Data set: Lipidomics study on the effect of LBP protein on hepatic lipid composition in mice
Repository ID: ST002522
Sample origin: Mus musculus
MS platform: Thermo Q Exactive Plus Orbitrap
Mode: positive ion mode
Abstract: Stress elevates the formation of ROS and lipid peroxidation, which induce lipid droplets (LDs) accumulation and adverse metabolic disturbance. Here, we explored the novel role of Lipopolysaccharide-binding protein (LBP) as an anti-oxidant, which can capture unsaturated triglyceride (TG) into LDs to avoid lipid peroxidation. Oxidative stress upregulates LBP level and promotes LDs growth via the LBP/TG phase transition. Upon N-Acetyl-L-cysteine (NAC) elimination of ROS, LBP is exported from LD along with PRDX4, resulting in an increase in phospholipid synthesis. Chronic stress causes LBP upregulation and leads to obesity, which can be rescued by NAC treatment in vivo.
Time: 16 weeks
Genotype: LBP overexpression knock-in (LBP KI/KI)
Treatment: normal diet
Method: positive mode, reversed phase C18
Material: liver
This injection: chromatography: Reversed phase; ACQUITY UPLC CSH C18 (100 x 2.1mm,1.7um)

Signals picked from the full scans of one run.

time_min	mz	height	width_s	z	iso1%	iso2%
19.20	1691.5147	1.7e6	4	-	-	-
19.20	286.2387	5.8e5	95	-	-	-
19.22	229.1445	1.2e6	165	-	-	-
19.22	274.2748	9.8e5	11	-	-	-
19.22	300.1456	9.7e5	26	-	-	-
19.22	281.2486	8.9e5	169	-	-	-
19.22	488.3964	5.7e5	15	-	-	-
19.22	280.0978	4.1e5	162	-	-	-
19.22	526.4335	3.5e5	69	-	-	-
19.24	219.9589	1.4e6	6	-	-	-
19.24	956.8555	8.5e5	8	-	-	-
19.24	899.7497	8.2e5	6	-	-	-
19.24	353.2699	5.2e5	118	-	-	-
19.26	1741.6190	1.4e6	6	-	-	-
19.26	299.2592	9.2e5	169	-	-	-
19.26	314.2785	7.9e5	82	-	-	-
19.26	317.1461	4.9e5	149	-	-	-
19.28	990.9466	1.2e6	4	1	55	-
19.28	976.9323	1.0e6	5	-	-	-
19.28	253.2172	6.4e5	169	-	-	-
19.28	311.2591	6.2e5	167	-	-	-
19.30	391.2857	1.5e6	181	-	-	-
19.30	1751.6045	1.4e6	5	-	-	-
19.30	984.8851	6.9e5	4	-	-	-
19.33	1776.6207	1.5e6	4	-	-	-
19.33	1771.6666	1.0e6	5	-	-	-
19.33	899.8050	4.9e5	5	-	-	-
19.34	263.2380	8.1e5	169	-	-	-
19.34	929.7966	7.7e5	5	1	62	-
19.34	227.2201	5.1e5	5	-	-	-
19.34	239.2259	3.9e5	64	-	-	-
19.34	229.1094	2.4e5	64	-	-	-
19.36	262.0514	3.9e5	66	-	-	-
19.36	245.2275	2.4e5	67	-	-	-
19.36	490.3762	2.0e5	77	-	-	-
19.36	241.1809	1.9e5	74	-	-	-
19.36	902.8189	1.8e5	11	-	-	-
19.36	424.3652	1.7e5	61	-	-	-
19.39	476.3604	1.6e5	67	-	-	-
19.39	265.0045	1.3e5	61	-	-	-
19.39	265.1446	1.2e5	70	-	-	-
19.39	640.5547	8.8e4	16	-	-	-
19.41	287.1502	9.5e4	9	-	-	-
19.41	518.3715	9.2e4	30	-	-	-
19.41	439.3439	9.1e4	11	-	-	-
19.41	203.0923	7.7e4	15	-	-	-
19.43	269.2486	2.1e5	89	-	-	-
19.43	295.1545	8.2e4	9	-	-	-
19.46	587.5468	1.4e5	66	-	-	-
19.46	547.4056	9.2e4	27	-	-	-
19.46	219.1754	8.4e4	22	-	-	-
19.48	303.1304	1.8e5	61	-	-	-
19.48	852.9009	1.2e5	25	-	-	-
19.48	295.1917	1.1e5	34	-	-	-
19.48	483.4104	9.4e4	10	-	-	-
19.48	230.1027	9.4e4	27	-	-	-
19.48	342.2650	9.1e4	19	-	-	-
19.48	223.0975	9.0e4	17	-	-	-
19.48	369.3529	8.0e4	15	-	-	-
19.50	626.5389	1.0e5	30	-	-	-
19.50	469.3547	1.0e5	27	-	-	-
19.50	283.1551	9.9e4	26	-	-	-
19.50	420.3210	8.1e4	11	-	-	-
19.52	217.1961	2.1e5	81	-	-	-
19.52	295.2644	1.6e5	70	-	-	-
19.52	453.3598	1.1e5	21	-	-	-
19.52	337.2381	1.0e5	19	-	-	-
19.52	281.1393	8.6e4	14	-	-	-
19.52	214.1811	8.1e4	18	-	-	-
19.52	371.2444	7.5e4	5	-	-	-
19.55	261.1325	7.9e4	14	-	-	-
19.57	587.4734	1.9e5	61	-	-	-
19.57	275.1190	1.8e5	68	-	-	-
19.57	980.2830	9.5e4	14	-	-	-
19.57	367.2486	9.4e4	17	-	-	-
19.57	207.1753	8.5e4	16	-	-	-
19.57	294.1248	8.4e4	18	-	-	-
19.57	287.1864	8.3e4	21	-	-	-
19.57	872.7234	7.7e4	18	-	-	-
19.59	265.2537	1.7e5	65	-	-	-
19.59	569.9087	8.4e4	29	-	-	-
19.59	339.2179	7.4e4	14	-	-	-
19.62	385.2963	1.2e5	92	-	-	-
19.62	210.0804	1.0e5	34	-	-	-
19.62	852.8823	8.3e4	11	-	-	-
19.64	247.1702	1.0e5	33	-	-	-
19.64	418.3182	8.1e4	27	-	-	-
19.66	478.3912	1.9e5	61	-	-	-
19.66	311.1863	9.1e4	27	-	-	-
19.66	208.1342	8.6e4	10	-	-	-
19.66	640.5907	7.6e4	12	-	-	-
19.66	239.1499	7.6e4	17	-	-	-
19.68	331.1617	4.5e5	61	-	-	-
19.68	455.3900	2.9e5	59	-	-	-
19.68	237.1131	8.3e4	21	-	-	-
19.71	420.3209	9.9e4	10	-	-	-
19.71	313.2022	9.5e4	18	-	-	-
19.71	321.2428	9.1e4	23	-	-	-
19.71	287.2423	8.3e4	7	-	-	-
19.71	230.1399	7.3e4	8	-	-	-
19.73	366.1104	9.4e4	23	-	-	-
19.73	252.2333	7.6e4	10	-	-	-
19.75	300.2180	8.8e4	30	-	-	-
19.75	654.5704	8.6e4	15	-	-	-
19.77	874.7897	6.8e5	12	-	-	-
19.77	528.4285	1.1e5	34	-	-	-
19.77	427.3073	8.9e4	21	-	-	-
19.80	380.2154	2.8e5	65	-	-	-
19.80	366.1997	2.7e5	41	-	-	-
19.80	476.3087	9.7e4	27	-	-	-
19.80	314.2422	8.9e4	26	-	-	-
19.80	275.2787	8.8e4	23	-	-	-
19.82	764.5776	6.6e5	62	-	-	-
19.82	750.5623	4.6e5	59	-	-	-
19.82	482.4075	3.8e5	65	1	30	-
19.82	469.4066	2.6e5	60	-	-	-
19.82	556.4440	2.2e5	67	-	-	-
19.82	540.4496	2.0e5	63	-	-	-
19.82	600.4717	1.4e5	23	-	-	-
19.82	214.2539	1.1e5	63	-	-	-
19.82	440.4118	9.9e4	5	-	-	-
19.82	427.3802	8.5e4	11	-	-	-
19.82	514.4127	8.3e4	27	-	-	-
19.82	251.1288	7.5e4	27	-	-	-
19.84	853.7303	6.4e5	9	1	61	-
19.84	827.7152	5.4e5	9	-	-	-
19.84	875.7927	3.5e5	15	-	-	-
19.84	345.8989	1.4e5	27	-	-	-
19.87	822.7585	1.6e6	7	1	62	-
19.87	801.6976	1.1e6	5	1	51	-
19.87	280.1636	3.1e5	77	-	-	-
19.87	836.7746	2.3e5	7	-	-	-
19.87	345.2650	1.2e5	33	-	-	-
19.89	920.8690	1.6e6	8	1	68	-
19.89	845.7040	1.4e6	4	1	57	-
19.89	881.7646	1.3e6	5	1	55	-
19.89	206.1902	8.0e5	5	-	-	-
19.89	871.7189	6.9e5	5	1	57	-
19.89	810.7578	4.8e5	4	-	-	-
19.89	212.6941	3.8e5	5	-	-	-
19.89	891.8175	3.7e5	5	-	-	-
19.89	960.8984	2.9e5	8	-	-	-
19.89	237.2224	2.8e5	67	-	-	-
19.89	468.3921	2.7e5	61	-	-	-
19.89	327.0094	2.0e5	75	-	-	-
19.89	523.4749	1.9e5	13	-	-	-
19.89	947.8859	1.8e5	8	-	-	-
19.89	614.4870	1.7e5	38	-	-	-
19.89	658.5146	1.4e5	30	-	-	-
19.89	397.3118	1.2e5	31	-	-	-
19.89	644.4989	1.1e5	16	-	-	-
19.89	432.3338	9.0e4	31	-	-	-
19.89	249.1496	8.6e4	27	-	-	-
19.91	865.8042	1.2e6	5	-	-	-
19.91	864.8053	8.8e5	5	-	-	-
19.91	1664.4958	6.6e5	7	1	102	-
19.91	1691.5170	5.0e5	9	-	-	-
19.91	843.7447	4.8e5	4	-	-	-
19.91	206.1963	4.4e5	7	-	-	-
19.91	237.0840	2.4e5	64	-	-	-
19.91	294.1498	2.1e5	64	-	-	-
19.91	280.2646	2.1e5	63	-	-	-
19.91	401.3433	1.9e5	64	-	-	-
19.91	656.5857	1.6e5	54	-	-	-
19.91	329.3257	1.6e5	70	-	-	-
19.91	239.2016	1.5e5	73	-	-	-
19.91	209.0817	1.5e5	64	-	-	-
19.91	264.2414	1.3e5	67	-	-	-
19.91	230.2488	1.3e5	34	-	-	-
19.91	225.1859	1.2e5	61	-	-	-
19.91	211.1702	1.1e5	34	-	-	-
19.91	264.1966	1.0e5	8	-	-	-
19.91	383.2811	8.9e4	19	-	-	-
19.91	270.0438	8.4e4	24	-	-	-
19.93	948.8992	1.6e6	7	1	74	-
19.93	213.1975	1.6e6	7	-	-	-
19.93	905.8362	1.5e6	5	-	-	-
19.93	904.8362	1.3e6	7	-	-	-
19.93	1718.5431	1.2e6	5	1	99	84
19.93	213.4484	9.3e5	5	-	-	-
19.93	899.7502	8.8e5	5	1	64	-
19.93	605.5538	7.4e5	7	1	39	-
19.93	219.7015	6.1e5	5	-	-	-
19.93	915.7179	5.4e5	5	-	-	-
19.93	219.7083	3.8e5	5	-	-	-
19.93	219.9525	3.8e5	4	-	-	-
19.93	925.7474	3.7e5	7	-	-	-
19.93	942.7381	3.2e5	12	-	-	-
19.93	285.2435	2.6e5	69	-	-	-
19.93	337.2749	2.5e5	41	-	-	-
19.93	357.3015	1.8e5	57	-	-	-
19.93	255.1965	1.8e5	63	-	-	-
19.93	610.5438	1.8e5	68	-	-	-
19.93	680.4842	1.7e5	63	-	-	-
19.93	408.3700	1.7e5	27	-	-	-
19.93	330.3016	1.7e5	64	-	-	-
19.93	221.1911	1.6e5	59	-	-	-
19.93	452.3966	1.5e5	63	-	-	-
19.93	230.1761	1.4e5	66	-	-	-
19.93	941.7335	1.2e5	27	-	-	-
19.93	230.1478	1.2e5	35	-	-	-
19.93	546.4390	1.1e5	70	-	-	-
19.96	893.8350	1.3e6	7	-	-	-
19.96	213.2041	9.4e5	5	-	-	-
19.96	892.8373	7.7e5	9	-	-	-
19.96	1687.5737	7.5e5	5	-	-	-
19.96	852.7084	7.2e5	5	-	-	-
19.96	213.4549	5.6e5	5	-	-	-
19.96	871.7756	5.1e5	8	1	70	-
19.96	301.5474	5.0e5	7	-	-	-
19.96	956.8533	3.7e5	8	-	-	-
19.96	419.3173	3.2e5	73	-	-	-
19.96	1007.6558	3.0e5	5	-	-	-
19.96	613.5629	2.9e5	67	-	-	-
19.96	500.3971	1.8e5	41	-	-	-
19.96	228.1968	1.6e5	65	-	-	-
19.96	909.7896	1.6e5	22	-	-	-
19.96	253.2536	1.5e5	64	-	-	-
19.96	221.1182	1.5e5	53	-	-	-
19.96	239.1498	1.5e5	26	-	-	-
19.96	614.5391	1.4e5	42	-	-	-
19.96	241.2231	1.3e5	58	-	-	-
19.96	399.3487	1.2e5	61	-	-	-
19.96	211.0974	1.2e5	68	-	-	-
19.96	272.2312	1.2e5	63	-	-	-
19.96	272.2229	1.0e5	23	-	-	-
19.96	232.0624	9.4e4	36	-	-	-
19.96	370.2966	8.9e4	20	-	-	-
19.98	911.8074	1.4e6	7	1	69	-
19.98	1715.6047	5.2e5	5	-	-	-
19.98	1747.5773	4.7e5	6	-	-	-
19.98	220.4630	3.5e5	7	-	-	-
19.98	1746.5750	2.4e5	7	-	-	-
19.98	316.2858	2.0e5	79	-	-	-
19.98	638.5750	2.0e5	44	-	-	-
19.98	285.1551	1.9e5	56	-	-	-
19.98	235.1704	1.7e5	46	-	-	-
19.98	572.4911	1.5e5	68	-	-	-
19.98	294.2158	1.4e5	43	-	-	-
19.98	327.2905	1.3e5	64	-	-	-
19.98	257.2679	1.3e5	35	-	-	-
19.98	230.1027	1.3e5	27	-	-	-
19.98	257.2122	1.2e5	56	-	-	-
19.98	293.1757	1.1e5	48	-	-	-
19.98	642.5335	8.7e4	17	-	-	-
20.00	901.7651	1.5e6	5	1	49	-
20.00	607.5691	1.3e6	5	1	43	-
20.00	1748.5912	9.8e5	5	1	115	-
20.00	220.2054	9.2e5	5	-	-	-
20.00	220.4563	5.8e5	7	-	-	-
20.00	220.2122	5.6e5	7	-	-	-
20.00	943.7476	3.7e5	9	-	-	-
20.00	392.2893	3.1e5	67	-	-	-
20.00	976.9323	3.1e5	5	-	-	-
20.00	990.9480	2.9e5	9	-	-	-
20.00	358.3693	2.4e5	61	-	-	-
20.00	496.4231	2.0e5	64	-	-	-
20.00	331.2855	2.0e5	39	-	-	-
20.00	329.2699	1.8e5	66	-	-	-
20.00	900.8050	1.7e5	28	-	-	-
20.00	283.2836	1.4e5	58	-	-	-
20.00	584.5279	1.3e5	64	-	-	-
20.00	415.2133	1.3e5	45	-	-	-
20.00	213.1858	1.2e5	38	-	-	-
20.00	207.1753	1.0e5	44	-	-	-
20.02	584.4764	1.5e5	57	-	-	-
20.02	205.1232	1.2e5	66	-	-	-
20.02	397.3119	1.2e5	39	-	-	-
20.02	296.2594	1.1e5	17	-	-	-
20.02	235.1338	1.1e5	36	-	-	-
20.02	202.1083	1.0e5	31	-	-	-
20.05	992.9621	4.9e5	5	-	-	-
20.05	978.9461	4.7e5	7	-	-	-
20.05	601.5261	1.2e5	77	-	-	-
20.05	474.3450	8.9e4	37	-	-	-
20.07	615.5787	1.2e5	50	-	-	-
20.07	453.3597	1.1e5	29	-	-	-
20.07	547.4057	8.1e4	23	-	-	-
20.09	311.1275	3.1e5	27	-	-	-
20.09	765.5810	3.0e5	25	-	-	-
20.09	919.8484	2.7e5	23	-	-	-
20.09	810.7578	1.1e5	19	-	-	-
20.09	294.1247	8.9e4	8	-	-	-
20.09	245.1757	8.6e4	16	-	-	-
20.09	222.1498	8.1e4	16	-	-	-
20.11	891.8172	1.8e5	22	-	-	-
20.11	853.7311	1.7e5	25	-	-	-
20.11	230.2489	1.2e5	25	-	-	-
20.11	642.4981	1.0e5	15	-	-	-
20.11	310.2108	9.1e4	35	-	-	-
20.11	346.2601	8.7e4	12	-	-	-
20.11	295.1545	8.3e4	7	-	-	-
20.11	339.2179	7.3e4	12	-	-	-
20.14	273.2071	1.0e5	30	-	-	-
20.14	565.9140	9.6e4	19	-	-	-
20.14	916.7211	8.5e4	14	-	-	-
20.14	312.2629	7.5e4	27	-	-	-
20.16	413.2683	2.0e5	36	-	-	-
20.16	642.5700	9.5e4	23	-	-	-
20.16	257.2679	8.1e4	15	-	-	-
20.16	220.0403	7.9e4	25	-	-	-
20.18	439.3821	1.3e5	26	-	-	-
20.18	852.9007	1.1e5	7	-	-	-
20.18	1665.5022	1.1e5	18	-	-	-
20.18	223.2066	1.0e5	27	-	-	-
20.18	854.7336	1.0e5	22	-	-	-
20.18	264.1970	8.8e4	23	-	-	-
20.18	427.3803	8.7e4	9	-	-	-
20.18	383.2809	8.1e4	32	-	-	-
20.18	654.5700	7.6e4	11	-	-	-
20.20	243.0205	3.4e5	34	-	-	-
20.20	420.9906	1.4e5	26	-	-	-
20.20	447.3497	9.4e4	23	-	-	-
20.20	337.2384	8.9e4	7	-	-	-
20.23	843.7452	1.3e5	23	-	-	-
20.25	462.3449	9.3e4	50	-	-	-
20.25	909.7897	9.1e4	15	-	-	-
20.29	393.1020	1.5e5	53	-	-	-
20.29	232.0624	1.2e5	22	-	-	-
20.29	532.8336	9.8e4	13	-	-	-
20.29	423.0661	8.2e4	8	-	-	-
20.29	844.7485	7.7e4	8	-	-	-
20.29	311.1867	7.6e4	14	-	-	-
20.32	295.1549	9.0e4	15	-	-	-
20.34	432.2826	2.3e5	22	-	-	-
20.34	388.2558	2.1e5	45	-	-	-
20.34	210.0807	1.7e5	22	-	-	-
20.36	845.7043	5.6e5	15	-	-	-
20.36	476.3089	2.5e5	17	-	-	-
20.36	520.3354	2.4e5	17	-	-	-
20.36	882.7682	2.2e5	25	-	-	-
20.36	564.3620	1.9e5	18	-	-	-
20.36	403.8582	1.1e5	12	-	-	-
20.39	345.8992	6.3e5	33	1	15	-
20.39	874.7390	6.0e5	14	-	-	-
20.39	277.9114	4.3e5	32	-	-	-
20.39	871.7200	3.5e5	15	-	-	-
20.39	310.0099	2.1e5	31	-	-	-
20.39	847.7093	1.1e5	14	-	-	-
20.39	301.1422	1.1e5	47	-	-	-
20.39	335.8701	1.0e5	23	-	-	-
20.39	243.9430	9.5e4	26	-	-	-
20.39	927.7838	9.3e4	11	-	-	-
20.39	471.8464	8.8e4	13	-	-	-
20.41	295.9580	5.9e5	22	-	-	-
20.41	363.9457	2.2e5	21	-	-	-
20.41	308.8598	1.5e5	26	-	-	-
20.41	433.0953	1.4e5	17	-	-	-
20.41	218.9210	1.3e5	22	-	-	-
20.41	380.8778	7.5e4	14	-	-	-
20.43	365.1071	1.3e6	26	1	15	-
20.43	216.9239	4.2e5	24	-	-	-
20.43	312.8900	1.9e5	17	-	-	-
20.43	431.9339	1.6e5	19	-	-	-
20.43	314.8868	1.1e5	20	-	-	-
20.46	652.4160	1.3e5	21	-	-	-
20.46	448.8658	9.5e4	22	-	-	-
20.48	228.2698	1.8e5	28	-	-	-
20.48	608.3895	1.6e5	20	-	-	-
20.48	261.1325	1.4e5	48	-	-	-
20.48	305.1588	8.6e4	49	-	-	-
20.48	445.9861	8.0e4	21	-	-	-
20.55	420.8872	3.4e5	25	-	-	-
20.55	556.8634	2.3e5	22	-	-	-
20.55	303.8992	8.1e4	39	-	-	-
20.55	458.8332	7.7e4	29	-	-	-
20.57	413.8871	4.2e5	31	-	-	-
20.57	488.8754	2.9e5	22	-	-	-
20.57	692.8392	1.5e5	20	-	-	-
20.57	422.8843	1.2e5	22	-	-	-
20.57	760.8267	1.2e5	18	-	-	-
20.57	392.9958	1.1e5	28	-	-	-
20.57	553.8576	9.7e4	21	-	-	-
20.57	447.9070	9.7e4	22	-	-	-
20.59	901.7675	9.4e5	7	1	59	18
20.59	881.7636	6.7e5	7	1	57	-
20.59	876.8064	6.5e5	6	-	-	-
20.59	879.7465	4.6e5	8	1	55	-
20.59	909.8728	4.3e5	6	-	-	-
20.59	874.7910	4.1e5	6	-	-	-
20.59	294.9405	3.6e5	25	-	-	-
20.59	846.7082	3.5e5	7	-	-	-
20.59	481.8752	3.5e5	26	-	-	-
20.59	875.7401	3.0e5	7	-	-	-
20.59	549.8632	2.9e5	24	-	-	-
20.59	352.8993	2.1e5	25	-	-	-
20.59	624.8522	2.0e5	20	-	-	-
20.59	902.8212	1.7e5	7	-	-	-
20.59	904.8347	1.5e5	7	-	-	-
20.59	589.8566	1.2e5	21	-	-	-
20.59	753.8274	1.0e5	17	-	-	-
20.59	929.7987	1.0e5	7	-	-	-
20.59	482.8590	9.5e4	34	-	-	-
20.59	821.8149	9.4e4	14	-	-	-
20.59	889.8019	7.4e4	8	-	-	-
20.62	362.9281	1.4e6	21	-	-	-
20.62	770.8555	4.7e5	15	1	14	-
20.62	838.8434	3.7e5	17	1	15	-
20.62	906.8330	2.4e5	12	-	-	-
20.62	572.8498	1.4e5	21	-	-	-
